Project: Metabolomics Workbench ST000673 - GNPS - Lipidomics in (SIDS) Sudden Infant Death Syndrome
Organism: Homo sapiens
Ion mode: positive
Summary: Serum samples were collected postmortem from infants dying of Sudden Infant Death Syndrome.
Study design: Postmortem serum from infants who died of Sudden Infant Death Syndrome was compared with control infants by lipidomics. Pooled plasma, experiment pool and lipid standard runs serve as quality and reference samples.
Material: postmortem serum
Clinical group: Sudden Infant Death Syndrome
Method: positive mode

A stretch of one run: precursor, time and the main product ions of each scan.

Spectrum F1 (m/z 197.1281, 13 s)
strong (>30%): 113.0307 113.9462 155.0754 155.9745
medium (5-30%): 57.0697 114.9470 137.8996 152.9234 154.9758 179.1120

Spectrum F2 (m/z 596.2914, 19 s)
strong (>30%): 173.0739 217.0985 389.1664 433.1911 561.2346 579.2431
medium (5-30%): 155.0635 345.1400 451.2030 543.2248

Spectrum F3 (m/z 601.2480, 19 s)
strong (>30%): 601.2498
medium (5-30%): 173.0785 217.1074 336.0543 390.1881 415.2529 416.2525 433.1989 442.0587 583.2800

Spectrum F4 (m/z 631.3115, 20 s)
strong (>30%): 217.1070 433.2084 631.3099
medium (5-30%): 155.0696 173.0805 299.1382 345.1497 389.1805 464.2834 597.2884

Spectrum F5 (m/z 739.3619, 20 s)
strong (>30%): 433.2056 739.3584
medium (5-30%): 155.0706 173.0800 217.1059 389.1811 477.2302 605.2739 649.3058 693.3315

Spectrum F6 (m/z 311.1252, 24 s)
strong (>30%): 311.1255
medium (5-30%): 112.8959 114.8932 136.9402 212.8693
weak (<5%): 138.9382 212.9692 228.9520 234.9169 250.9342

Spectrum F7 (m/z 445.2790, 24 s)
strong (>30%): 166.9507 257.1750 346.9305 427.2678 445.2851
medium (5-30%): 136.9411 171.1008 249.0293 264.9257 363.1550

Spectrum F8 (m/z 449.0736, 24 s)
strong (>30%): 351.0980 449.0757
weak (<5%): 284.9733 414.2587

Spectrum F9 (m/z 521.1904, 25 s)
strong (>30%): 521.1911
medium (5-30%): 486.3138
weak (<5%): 136.9400 234.9174 243.0189 325.0175 340.9949 422.9972 449.9708 504.3216

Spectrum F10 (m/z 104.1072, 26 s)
strong (>30%): 58.0685 60.0842 104.1086
weak (<5%): 56.0530 59.0759

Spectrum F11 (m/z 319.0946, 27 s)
strong (>30%): 136.9394 138.9383 220.9408 319.0938
medium (5-30%): 94.9303 218.9427 221.0338 234.9154 236.9150 274.9110

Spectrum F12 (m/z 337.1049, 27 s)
strong (>30%): 138.9386 337.1086
medium (5-30%): 136.9407 140.9369 176.8773 178.8737 236.9156 238.9146 292.8817
weak (<5%): 302.2043

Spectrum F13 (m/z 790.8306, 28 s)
strong (>30%): 387.1730 404.2032 414.8994 425.1284 594.8973 730.9688 731.0146 731.1808 741.9204 790.8413

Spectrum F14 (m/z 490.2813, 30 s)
strong (>30%): 104.1073 490.2810
medium (5-30%): 455.2984 473.3068
weak (<5%): 257.1721 285.2065

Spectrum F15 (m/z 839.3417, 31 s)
strong (>30%): 425.1349 453.1654
medium (5-30%): 839.3387

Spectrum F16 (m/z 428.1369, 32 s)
strong (>30%): 428.1394
medium (5-30%): 411.2957
weak (<5%): 89.0631 145.1299 159.1387 191.1302 337.2213 357.2703 375.2769 393.2699

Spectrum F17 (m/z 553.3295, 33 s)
strong (>30%): 553.3346
medium (5-30%): 453.1651 455.1692
weak (<5%): 139.1224 454.1628 454.1842 491.1241

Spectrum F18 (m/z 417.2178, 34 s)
strong (>30%): 119.0864 120.0895 417.2205
medium (5-30%): 121.0931
weak (<5%): 91.0562 117.0700 135.0797 136.0860 399.2095

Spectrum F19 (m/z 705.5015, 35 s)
strong (>30%): 705.4965
medium (5-30%): 437.1934 453.1676 455.1642 670.4232
weak (<5%): 415.2122 416.2135 500.3241 688.4272 688.4908

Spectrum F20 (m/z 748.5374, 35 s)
strong (>30%): 748.5343
medium (5-30%): 415.2133 454.1734 713.4417 731.4657
weak (<5%): 416.2152 417.2170 432.2379 453.1691 513.3405

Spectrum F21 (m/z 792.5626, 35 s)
strong (>30%): 792.5612
medium (5-30%): 415.2115 432.2369 453.1682 454.1707
weak (<5%): 119.0849 388.1810 456.1776 757.4734 775.5546

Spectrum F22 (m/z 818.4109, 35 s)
strong (>30%): 415.2121 432.2391
medium (5-30%): 119.0862 281.1396 387.1807 404.2072 818.4114
weak (<5%): 135.0811 267.1245

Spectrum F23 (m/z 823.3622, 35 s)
strong (>30%): 437.1939 823.3665
medium (5-30%): 409.1628 453.1686

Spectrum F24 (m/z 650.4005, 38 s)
strong (>30%): 219.1757 650.4056
medium (5-30%): 415.2130
weak (<5%): 119.0857 432.2430 437.1942 453.1753 454.1725 615.4128 633.4232

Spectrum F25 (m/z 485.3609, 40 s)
strong (>30%): 133.0859 450.3626 476.8424
medium (5-30%): 89.0608 101.1015 145.1216 203.1662 414.3395 432.3380 468.3221

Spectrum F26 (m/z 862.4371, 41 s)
strong (>30%): 415.2103 431.2056 432.2359 862.4412
medium (5-30%): 119.0848 281.1379 297.1305 416.2183 447.2578 448.2317

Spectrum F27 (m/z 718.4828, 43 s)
strong (>30%): 427.2690 683.4384 701.4496
medium (5-30%): 159.1387 203.1637 257.1751 415.2137 432.2398 513.3420 701.5062

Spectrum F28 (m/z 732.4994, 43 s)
strong (>30%): 318.3003 732.5029
medium (5-30%): 415.2115 437.1952 438.1972 697.4538 715.4648
weak (<5%): 432.2375 441.2863 453.1675

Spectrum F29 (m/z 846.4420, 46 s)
strong (>30%): 415.2111
medium (5-30%): 119.0862 281.1390 432.2378 846.4406
weak (<5%): 135.0811 397.2012

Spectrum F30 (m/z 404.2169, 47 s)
strong (>30%): 331.1309 387.1932
medium (5-30%): 175.0161 275.0673 404.2213
weak (<5%): 105.0708 113.0968 231.0777

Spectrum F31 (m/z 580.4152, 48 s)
strong (>30%): 580.4140
medium (5-30%): 487.3161 545.3595 563.2444 571.9016
weak (<5%): 88.1152 147.1032 451.1681 545.4136 572.4024

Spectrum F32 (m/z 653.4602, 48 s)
strong (>30%): 653.4633
medium (5-30%): 437.1982 453.1580 644.9531
weak (<5%): 133.0853 145.1230 159.1390 177.1137 189.1479 203.1675

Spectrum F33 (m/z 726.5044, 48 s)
strong (>30%): 726.5112
medium (5-30%): 415.2099 437.1974
weak (<5%): 119.0865 281.1389 312.1393 432.2437 438.1978 453.1670 717.9874

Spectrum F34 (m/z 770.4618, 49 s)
strong (>30%): 339.2334 770.4624
medium (5-30%): 283.1705 415.2109
weak (<5%): 119.0856

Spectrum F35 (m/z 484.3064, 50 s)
strong (>30%): 431.3514 449.3615 467.3689 484.3072
medium (5-30%): 88.1133 389.3421 403.3532 413.3431
weak (<5%): 100.1134 371.3354

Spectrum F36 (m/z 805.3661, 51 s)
strong (>30%): 437.1937 805.3661
medium (5-30%): 391.1761

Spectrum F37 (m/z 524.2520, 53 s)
strong (>30%): 451.1651
medium (5-30%): 331.1304 377.0917 387.1945 395.1012 433.1541 507.2289 524.2591

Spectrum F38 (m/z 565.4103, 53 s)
strong (>30%): 565.4107
medium (5-30%): 59.0644 505.3186 509.2200 556.8972
weak (<5%): 89.0615 133.0853 159.1382 203.1668 449.1558

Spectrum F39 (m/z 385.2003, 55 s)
strong (>30%): 133.0654 251.1281
medium (5-30%): 385.2037
weak (<5%): 105.0727 119.0884 339.1915 339.2048 350.2802 368.2853

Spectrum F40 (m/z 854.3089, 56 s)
strong (>30%): 654.1339 854.3084
medium (5-30%): 610.1412 672.1376
weak (<5%): 313.1456 438.2030 439.1980 440.2071 537.1206 616.1755

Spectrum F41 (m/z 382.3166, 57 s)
strong (>30%): 239.1502 365.2872
medium (5-30%): 88.1137 89.0607 133.0816 177.1105 186.1216 240.1345 300.1499 322.1400

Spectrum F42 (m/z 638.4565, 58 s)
strong (>30%): 638.4529
medium (5-30%): 629.9420
weak (<5%): 159.1373 177.1119 203.1622 361.2735 603.2900 603.4136 621.2875 630.4391

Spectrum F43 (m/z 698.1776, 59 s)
strong (>30%): 638.1573 698.1766
medium (5-30%): 521.1394 594.1686 656.1726
weak (<5%): 498.1458

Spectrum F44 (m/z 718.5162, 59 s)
strong (>30%): 718.5153
medium (5-30%): 616.1693 617.1788 683.4011
weak (<5%): 369.1897 420.1897 427.2361 683.4347 701.5100 709.9912

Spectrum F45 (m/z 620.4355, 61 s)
strong (>30%): 585.3985 620.4376
medium (5-30%): 315.2170 329.2318 343.2477 499.3262 527.3530 603.4056
weak (<5%): 413.2579 441.2848

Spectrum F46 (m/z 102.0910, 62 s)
strong (>30%): 60.0479 102.0935
medium (5-30%): 58.0680 60.0845 74.0992
weak (<5%): 72.0840

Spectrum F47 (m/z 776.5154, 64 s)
strong (>30%): 617.1810 741.4763
medium (5-30%): 427.2634 485.3124 513.3458 571.3839 616.1874 655.4048 683.4334 759.4852

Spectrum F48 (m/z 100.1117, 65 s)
strong (>30%): 55.0571 83.0867 100.1141
weak (<5%): 53.0453 58.0715 83.1085

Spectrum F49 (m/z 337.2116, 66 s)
strong (>30%): 59.0635 337.2140
medium (5-30%): 133.0636
weak (<5%): 159.1181 187.1101 279.0938 281.1504

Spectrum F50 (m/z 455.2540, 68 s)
strong (>30%): 59.0630 455.2535
medium (5-30%): 119.0852 402.3352
weak (<5%): 100.1090 377.3380 395.3429 395.3654 438.3454 446.8293

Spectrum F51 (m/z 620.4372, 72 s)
strong (>30%): 585.3997 620.4369
medium (5-30%): 315.2171 329.2321 499.3269 527.3557 603.4113
weak (<5%): 271.1908 343.2466 441.2792

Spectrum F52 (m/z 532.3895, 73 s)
strong (>30%): 532.3935
medium (5-30%): 515.3518
weak (<5%): 257.1724 415.2107 427.2660 435.3705 452.3938 473.2029 497.3347 497.3590

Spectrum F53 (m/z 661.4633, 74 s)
strong (>30%): 661.4616
medium (5-30%): 616.1830 644.3681
weak (<5%): 59.0653 177.1151 544.3212 617.1953 644.3922 644.4490 652.9413

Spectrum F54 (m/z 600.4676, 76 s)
strong (>30%): 600.4634
medium (5-30%): 415.2550 479.1837 483.2441 503.1788 540.2399 542.3171 583.4310 583.4525
weak (<5%): 173.1511

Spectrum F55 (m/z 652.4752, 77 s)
strong (>30%): 652.4686
medium (5-30%): 184.0709 203.1658 520.3402 592.3225 635.3523
weak (<5%): 355.2212 567.3241 643.9641 644.4521

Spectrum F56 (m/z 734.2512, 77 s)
strong (>30%): 616.1754
medium (5-30%): 638.1634 674.2302 734.2524

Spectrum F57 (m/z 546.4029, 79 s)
strong (>30%): 184.0722 185.0770 528.3344 529.3728
medium (5-30%): 104.1084 186.0782 247.2059 291.2323 403.2312 511.3570

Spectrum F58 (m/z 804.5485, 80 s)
strong (>30%): 769.5048 804.5438
medium (5-30%): 427.2657 513.3420 683.4380 787.5184
weak (<5%): 257.1744 343.2467 433.1157 599.4210

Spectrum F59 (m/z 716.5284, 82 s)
strong (>30%): 716.5273
medium (5-30%): 542.3240 599.4277 617.1770
weak (<5%): 100.1134 483.2538 513.3400 543.3232 656.2289 656.2684

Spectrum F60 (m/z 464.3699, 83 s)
strong (>30%): 447.1692 447.3446
medium (5-30%): 161.0350 223.1661 335.0450 391.1082 401.3375 411.3294 429.3401 464.3730

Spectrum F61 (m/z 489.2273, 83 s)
strong (>30%): 472.2962 489.2284
medium (5-30%): 59.0630 409.3694 416.2181
weak (<5%): 105.0714 119.0848 209.1141 281.1403 392.3531

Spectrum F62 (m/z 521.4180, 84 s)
strong (>30%): 184.0733 503.3325
medium (5-30%): 104.1077 105.1112 124.9998 185.0766
weak (<5%): 86.0973 338.2773 444.2577 519.6784

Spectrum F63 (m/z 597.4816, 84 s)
strong (>30%): 597.4741
medium (5-30%): 59.0646 267.1597 496.3772 524.1015 580.1683
weak (<5%): 268.1635 318.1804 517.3538 517.3770

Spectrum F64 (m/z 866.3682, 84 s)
strong (>30%): 638.1560 866.3665
medium (5-30%): 594.1686 656.1678
weak (<5%): 521.1248 521.1414 542.3263

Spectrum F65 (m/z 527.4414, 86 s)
strong (>30%): 527.4401
medium (5-30%): 59.0625 219.1793 386.2752 468.2732 491.3101
weak (<5%): 113.0960 467.2761 484.2537 510.3981

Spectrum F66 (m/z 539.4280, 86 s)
strong (>30%): 503.4098 504.4102 521.4176 539.4283
medium (5-30%): 379.2860 391.3544 467.3913 485.3935 486.3966 522.4233

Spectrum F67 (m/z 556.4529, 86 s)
strong (>30%): 503.4086 521.4193 539.4286
medium (5-30%): 371.2270 379.2835 391.3557 405.3732 467.3868 485.3952
weak (<5%): 343.2640

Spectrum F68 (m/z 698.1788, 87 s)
strong (>30%): 638.1583 698.1806
medium (5-30%): 521.1415 594.1672 656.1714

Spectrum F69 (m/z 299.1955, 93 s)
strong (>30%): 299.1969
medium (5-30%): 130.9382 187.0009 243.0651 268.2628 281.2551
weak (<5%): 96.9508 156.0988 239.1328 281.1761

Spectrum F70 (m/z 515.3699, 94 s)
strong (>30%): 515.3686
weak (<5%): 100.1161 281.2482 330.2081 368.2078 373.1988 444.3945 497.3488 498.3132 498.4229

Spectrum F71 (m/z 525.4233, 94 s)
strong (>30%): 525.4227
medium (5-30%): 59.0633 184.0714 185.0769 367.1928 465.1400 466.2834 484.1565 484.1766 490.3707

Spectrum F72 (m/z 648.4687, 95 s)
strong (>30%): 527.3563 613.4280 648.4640
medium (5-30%): 257.1725 271.1879 343.2480 357.2639 441.2842 631.4391
weak (<5%): 185.1177

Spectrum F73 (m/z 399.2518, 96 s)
strong (>30%): 296.2918 399.2473
medium (5-30%): 199.0725 299.1614
weak (<5%): 59.0611 175.0098 256.9662 257.1850 338.9670 382.3209

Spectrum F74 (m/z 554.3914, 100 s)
strong (>30%): 496.3393
medium (5-30%): 184.0730 478.3310 554.3942
weak (<5%): 104.1078

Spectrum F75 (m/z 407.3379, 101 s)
strong (>30%): 347.1864
medium (5-30%): 133.0858 223.0672 239.1538 247.1642 329.2220 347.1550 349.2110 371.2940 390.2753

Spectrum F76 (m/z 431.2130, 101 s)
strong (>30%): 431.2101
medium (5-30%): 225.0447 349.2122 396.2838 414.2945
weak (<5%): 140.9870 161.0952 225.0654 257.1734 258.1787

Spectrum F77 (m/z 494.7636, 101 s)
strong (>30%): 88.1186 229.0019 431.2005 435.1615 436.1722 477.2112 478.2148
medium (5-30%): 125.0034 230.0058 477.3023

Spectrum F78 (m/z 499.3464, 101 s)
strong (>30%): 457.1501 499.3483
medium (5-30%): 184.0741 481.3408
weak (<5%): 104.1078 185.0758 186.0787 187.0804 250.9843 413.2530

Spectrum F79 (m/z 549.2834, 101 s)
strong (>30%): 549.2863
medium (5-30%): 59.0637 437.1920
weak (<5%): 184.0753 219.1176 235.1452 295.1263 489.3034 493.2247 513.3157

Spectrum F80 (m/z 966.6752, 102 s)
strong (>30%): 518.3207 966.6791
medium (5-30%): 459.2547 496.3412 519.3253 520.3327 544.3334 638.1591
weak (<5%): 459.2289 617.1629

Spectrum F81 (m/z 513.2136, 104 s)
strong (>30%): 457.1502 513.2133
medium (5-30%): 250.9843 328.2073 496.4016
weak (<5%): 133.0858 327.2029 393.1746 460.3789 478.3971

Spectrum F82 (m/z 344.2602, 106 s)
strong (>30%): 327.0772 344.2626
medium (5-30%): 98.9859 240.2682 251.0016 298.2586 303.2159 327.0049 327.2347
weak (<5%): 174.9921

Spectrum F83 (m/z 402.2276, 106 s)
strong (>30%): 343.1970 402.2235
medium (5-30%): 85.0282 320.2021 343.2770 344.1983 367.3147 385.2892 385.3102
weak (<5%): 367.2607

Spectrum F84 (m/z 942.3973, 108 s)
strong (>30%): 638.1578 942.3985
medium (5-30%): 594.1683 656.1707
weak (<5%): 426.3585 521.1413 662.1418

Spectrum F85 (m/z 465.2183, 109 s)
strong (>30%): 220.1241 235.1474 331.1454 465.2173
medium (5-30%): 119.0858 197.0730 223.1463 237.1651 299.1224 448.3504

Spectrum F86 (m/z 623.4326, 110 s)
strong (>30%): 343.1939 623.4241
medium (5-30%): 522.3549
weak (<5%): 184.0716 342.1886 563.2655

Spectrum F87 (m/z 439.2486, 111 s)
strong (>30%): 319.1957
medium (5-30%): 379.2167 439.2484
weak (<5%): 135.0797 263.1263 320.1971 422.3506

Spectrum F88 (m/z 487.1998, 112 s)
strong (>30%): 487.1991
medium (5-30%): 219.0532 353.1282
weak (<5%): 171.1405 217.1871 383.1853 427.1791 443.3161 452.3619 470.3983

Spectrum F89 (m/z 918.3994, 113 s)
strong (>30%): 638.1588 918.3995
medium (5-30%): 594.1691 656.1703
weak (<5%): 521.1419

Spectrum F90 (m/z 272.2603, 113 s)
strong (>30%): 254.2466 272.2588
medium (5-30%): 100.0776 237.1838 237.2232 254.2057 255.1336 255.2316
weak (<5%): 219.2140 237.1498

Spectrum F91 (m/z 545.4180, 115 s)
strong (>30%): 486.2669 545.4118
medium (5-30%): 485.2673
weak (<5%): 104.1071 146.9801 339.2887 340.2928 527.4128

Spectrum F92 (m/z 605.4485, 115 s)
strong (>30%): 325.2129
medium (5-30%): 59.0636 74.0987 88.1123 387.1635 545.2420 545.3500 545.4159 587.4229 587.4673

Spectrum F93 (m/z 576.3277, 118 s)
strong (>30%): 576.3270
medium (5-30%): 88.1131 119.0852 531.2753
weak (<5%): 133.0649 263.1270 307.1221 397.2011 516.3619 520.3412

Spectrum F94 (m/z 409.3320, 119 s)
strong (>30%): 409.3297
medium (5-30%): 71.0884 151.0750 165.0892 177.0925 179.1062 265.1767 279.2012 293.2115 307.2268

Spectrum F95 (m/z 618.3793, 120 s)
strong (>30%): 618.3764
medium (5-30%): 88.1136 531.2758
weak (<5%): 88.0770 119.0867 263.1271 397.1965 474.2681 533.3427 559.1667

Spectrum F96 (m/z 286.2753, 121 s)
strong (>30%): 258.2786 286.2743
medium (5-30%): 240.2683 251.1959 268.2662 269.2111 269.2469
weak (<5%): 57.0732 251.2359 269.1276

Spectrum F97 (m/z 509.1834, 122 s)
strong (>30%): 453.1245 509.1861
medium (5-30%): 223.0499 379.0962 380.1001 405.1663 435.1566 436.1605 492.2264
weak (<5%): 241.0582

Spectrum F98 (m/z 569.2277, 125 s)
strong (>30%): 569.2291
medium (5-30%): 511.3577
weak (<5%): 184.0744 453.1226 455.1293 468.1544 493.3488 509.1974 510.3507 511.1910

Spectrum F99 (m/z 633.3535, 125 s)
strong (>30%): 616.1740
medium (5-30%): 100.1139 102.1290 531.2741 534.2864 548.3140 555.1426 557.1620 571.1794 573.4213

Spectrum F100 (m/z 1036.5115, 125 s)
strong (>30%): 531.2731 548.2997 1036.5055
medium (5-30%): 397.2029
weak (<5%): 119.0853 263.1276 411.1814 506.3599
